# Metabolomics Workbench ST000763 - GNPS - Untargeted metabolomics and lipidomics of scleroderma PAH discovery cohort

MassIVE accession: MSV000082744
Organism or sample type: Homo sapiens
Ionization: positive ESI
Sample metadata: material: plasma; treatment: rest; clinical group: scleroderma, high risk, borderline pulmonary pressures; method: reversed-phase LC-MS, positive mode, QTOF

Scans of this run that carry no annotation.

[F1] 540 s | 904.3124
88.113 31
89.118 4
184.070 7
275.208 3
293.210 6
529.403 2
577.520 23
600.509 2
605.478 26
605.529 2
607.499 2
627.518 2
627.544 2
629.475 2
631.495 43
675.635 4
816.706 3
844.620 2
845.617 2
845.646 2
846.439 2
869.716 3
869.743 5
887.573 13
887.597 3
887.725 15
904.312 100

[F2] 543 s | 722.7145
59.063 13
88.113 1
264.267 2
280.263 1
311.269 1
369.348 6
369.375 1
423.346 1
425.362 3
449.353 2
449.370 1
451.221 1
477.389 1
505.428 1
521.471 1
549.489 2
561.508 1
575.506 4
579.520 2
581.525 1
581.548 2
589.499 2
607.564 9
622.647 1
623.646 4
623.670 1
624.498 1
646.647 5
664.650 1
671.570 1
686.693 1
704.689 6
705.498 1
705.595 1
720.336 1
722.709 100

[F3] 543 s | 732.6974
88.114 14
184.073 7
281.188 1
369.345 3
370.355 6
371.353 2
383.331 1
547.333 2
646.639 2
672.611 1
674.632 1
697.582 1
697.610 1
714.619 1
715.569 2
715.612 2
730.319 1
732.695 100

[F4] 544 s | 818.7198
88.112 11
102.125 2
113.094 1
184.073 6
545.446 1
561.490 1
562.426 2
587.499 3
601.500 5
633.561 1
633.585 6
677.655 3
677.685 3
715.470 2
717.588 2
736.598 2
755.722 2
758.489 3
758.751 1
760.517 2
760.573 10
760.603 3
800.567 4
800.745 3
800.781 1
801.753 1
818.711 100

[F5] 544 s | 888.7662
259.205 2
571.466 4
573.481 4
575.501 10
577.516 6
589.471 2
590.480 3
591.487 3
597.487 13
601.514 2
615.499 2
835.717 4
853.724 100
871.721 4
888.757 70

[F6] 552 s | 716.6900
59.064 27
714.392 1
716.693 100

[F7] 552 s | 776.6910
88.113 13
102.091 3
118.088 3
119.087 3
184.070 3
348.286 2
360.355 11
369.352 6
503.367 5
523.467 2
549.492 5
551.500 3
552.503 2
574.491 3
577.520 19
640.630 100
675.672 8
680.623 5
716.466 5
716.580 6
741.185 3
758.552 2
759.608 5
759.737 4

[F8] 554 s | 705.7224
184.070 17
320.323 19
338.333 19
360.365 11
361.358 11
369.358 12
370.344 15
640.622 67
640.656 27
642.658 18
687.560 11
687.625 28
687.681 100
687.708 11
688.585 11

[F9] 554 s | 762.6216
184.073 4
343.260 2
463.376 5
465.392 16
491.409 13
519.439 5
545.453 4
547.474 2
573.485 12
601.513 4
680.619 100
702.599 7
745.636 3

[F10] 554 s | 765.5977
88.113 4
100.114 3
107.967 2
343.256 2
580.542 7
624.502 2
660.665 2
680.620 76
683.633 4
703.600 10
765.592 100

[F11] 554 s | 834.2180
147.066 5
184.072 13
221.087 27
223.085 5
267.003 6
281.049 35
282.046 11
283.046 20
326.963 5
327.967 5
341.015 26
342.009 16
355.068 100
356.070 33
357.064 57
429.085 16
430.093 9
431.080 8
431.094 8
503.100 6
504.107 23
505.118 20
519.127 6
523.471 6
575.470 5
575.498 10
577.509 14
579.124 8
601.520 15
602.517 53
603.516 19
680.640 7
774.565 13
817.214 6
817.237 6
831.584 6

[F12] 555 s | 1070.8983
413.266 61
680.615 74
1070.886 100

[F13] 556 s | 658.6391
360.352 4
369.352 15
640.630 23
641.582 1
641.605 1
658.647 100

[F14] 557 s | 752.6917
59.063 5
88.077 9
88.114 100
89.117 7
113.096 17
116.146 7
165.093 10
324.292 10
361.276 26
369.353 26
389.297 4
392.292 24
429.373 5
611.539 23
637.538 13
647.580 13
647.659 6
661.687 4
692.573 12
711.381 39
717.579 6
717.620 6
717.671 4
717.721 9
734.728 9
735.542 10

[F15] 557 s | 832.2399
73.049 1
88.113 1
147.066 1
207.031 1
221.084 2
267.000 1
281.050 6
295.096 1
341.017 2
355.070 20
415.033 4
429.090 4
503.087 1
503.112 2
521.442 1
521.458 3
573.493 3
575.508 2
577.123 2
601.519 14
603.525 1
773.510 1
815.208 2
815.228 1
815.666 2
832.239 100

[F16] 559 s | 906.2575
147.065 1
207.032 1
221.084 3
266.998 1
281.051 4
295.103 1
341.018 5
355.070 13
369.121 1
400.985 1
415.037 1
429.088 18
503.107 2
577.125 1
651.140 1
889.235 1
906.257 100

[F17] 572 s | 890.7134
279.232 4
311.251 2
545.456 15
551.500 2
569.454 13
571.471 9
575.503 8
577.519 80
579.530 2
589.485 4
591.499 78
593.454 5
593.513 8
595.473 5
597.484 5
603.535 15
617.514 100
619.458 2
621.492 3
647.506 4
805.630 4
873.752 50

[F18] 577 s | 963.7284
88.077 1
88.114 2
291.233 8
329.251 1
347.255 3
347.268 1
600.491 1
602.507 1
602.526 1
650.522 1
651.532 1
652.529 2
652.558 1
655.493 11
796.676 1
821.635 2
821.677 1
847.662 1
862.582 2
895.687 1
903.629 1
921.699 1
946.734 1
946.757 2
963.736 100

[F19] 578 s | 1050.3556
88.113 44
184.073 23
654.502 7
821.652 8
822.675 19
937.548 4
990.715 9
999.823 2
1050.363 100

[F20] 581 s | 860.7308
88.114 2
313.276 1
547.472 1
549.486 41
551.503 40
573.487 1
575.502 2
577.517 7
587.464 4
843.700 16
860.728 100

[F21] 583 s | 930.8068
59.063 3
88.114 7
585.488 3
595.269 2
617.512 3
617.557 2
631.533 3
649.519 3
763.511 2
819.509 4
845.669 2
847.670 5
848.684 100
865.603 6
872.679 8
872.709 2
879.617 2
895.625 2
895.650 2
913.730 4

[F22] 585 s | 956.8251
88.113 7
798.661 1
871.681 5
873.710 2
874.693 43
898.697 3
947.736 1
956.824 100

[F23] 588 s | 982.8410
88.113 4
223.074 2
281.050 3
282.047 2
283.045 2
291.228 2
341.020 1
355.065 2
356.070 2
430.103 1
431.087 4
797.665 2
824.704 5
897.683 27
897.758 2
899.709 2
900.708 68
900.750 8
924.704 18
938.693 3
965.724 17
982.839 100

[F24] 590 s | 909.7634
59.063 5
824.677 24
849.606 1
892.709 1
892.771 1
909.759 100

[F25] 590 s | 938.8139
88.078 1
88.114 14
549.489 2
575.504 1
577.517 3
601.518 3
603.533 4
617.519 1
623.505 2
625.517 3
627.531 11
629.548 1
639.494 1
665.518 1
903.744 1
921.752 4
923.710 1
938.804 100

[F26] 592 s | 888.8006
88.077 1
88.114 33
573.489 2
575.504 23
577.518 21
589.484 1
601.518 20
603.533 5
615.497 1
871.735 7
885.962 1
888.792 100

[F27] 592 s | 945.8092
203.180 4
263.238 3
269.228 3
287.238 3
293.227 3
311.238 4
337.276 13
338.276 6
597.486 8
598.491 14
599.504 59
600.508 100
623.505 29
624.507 57
626.524 3
647.505 25
648.509 57
650.519 6
910.738 4
928.747 52
942.741 3

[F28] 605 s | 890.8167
88.114 45
575.503 11
577.520 18
603.534 8
617.512 1
873.752 2
887.966 2
890.808 100

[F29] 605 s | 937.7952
59.063 5
614.535 1
836.727 1
852.711 11
902.815 1
920.785 1
920.836 2
934.817 1
937.797 100

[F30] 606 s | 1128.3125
207.031 1
221.085 3
267.000 1
281.050 4
295.102 1
341.019 2
355.070 10
369.123 1
415.037 1
429.088 11
489.055 1
503.103 3
577.127 1
651.143 1
1095.265 1
1111.250 1
1111.285 1
1111.312 1
1128.317 100

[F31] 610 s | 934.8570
80.051 3
264.268 12
311.239 4
327.290 2
587.505 8
589.516 68
606.613 5
612.607 20
613.519 12
623.506 2
630.623 4
635.495 2
637.516 9
647.499 13
649.510 3
649.534 2
852.704 6
916.843 100
917.758 14

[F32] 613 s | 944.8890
88.114 100
89.117 21
102.129 57
116.144 3
599.505 3
601.518 3
941.838 3

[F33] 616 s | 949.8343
203.179 2
265.252 3
269.226 2
293.227 3
311.236 5
312.240 3
313.252 6
314.260 3
339.290 7
340.294 4
599.501 3
600.506 6
601.520 40
602.523 65
603.535 60
604.538 100
624.509 3
625.517 5
626.520 12
627.535 13
628.537 28
648.506 4
649.519 25
650.523 53
651.533 7
652.539 16
675.536 4
676.538 12
914.770 5
932.778 55
946.766 4

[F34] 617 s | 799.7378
184.076 1
497.445 1
498.466 1
523.467 4
524.475 18
525.479 38
526.482 30
551.496 1
552.509 10
553.512 18
554.516 16
582.545 1
797.204 1
799.749 100

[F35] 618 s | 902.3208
203.179 5
205.187 4
269.225 4
270.230 7
287.239 5
288.239 7
289.243 5
313.277 4
314.276 7
339.287 5
340.291 7
576.510 6
577.509 16
578.522 52
579.526 86
580.528 76
581.531 23
596.850 6
597.868 60
598.870 5
600.507 10
601.515 18
602.514 27
603.534 13
604.542 9
605.538 10
613.890 26
626.529 12
627.525 26
628.525 28
629.512 5
629.539 8
884.764 30
885.775 33
900.793 4
902.325 100

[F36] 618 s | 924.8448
201.164 2
203.179 4
217.195 2
263.238 3
265.253 2
269.228 3
287.237 3
295.243 2
297.259 6
313.266 11
315.269 13
337.274 5
339.290 8
371.295 3
549.488 4
573.487 2
575.502 83
577.518 38
599.500 2
601.519 24
603.534 45
623.504 2
625.519 53
627.534 65
629.553 3
651.534 90
653.552 7
889.766 9
907.775 100
921.842 4

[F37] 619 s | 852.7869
550.492 3
551.497 7
552.500 12
553.507 14
554.514 13
555.517 7
575.501 1
576.508 8
577.510 21
578.514 28
579.517 23
580.528 6
581.533 4
605.544 1
606.543 1
607.552 1
835.755 2
852.783 100

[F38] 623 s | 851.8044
314.282 2
549.483 3
550.491 10
551.497 20
552.501 48
553.509 55
554.512 36
575.502 10
576.504 47
577.510 100
578.514 88
579.526 16
580.525 15
605.540 2
606.547 3
816.662 2
834.752 5

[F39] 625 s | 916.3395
610.872 5
611.879 47
612.886 42
613.892 17
614.893 2
916.340 100

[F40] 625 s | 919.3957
612.888 4
613.891 55
614.895 100
615.897 8
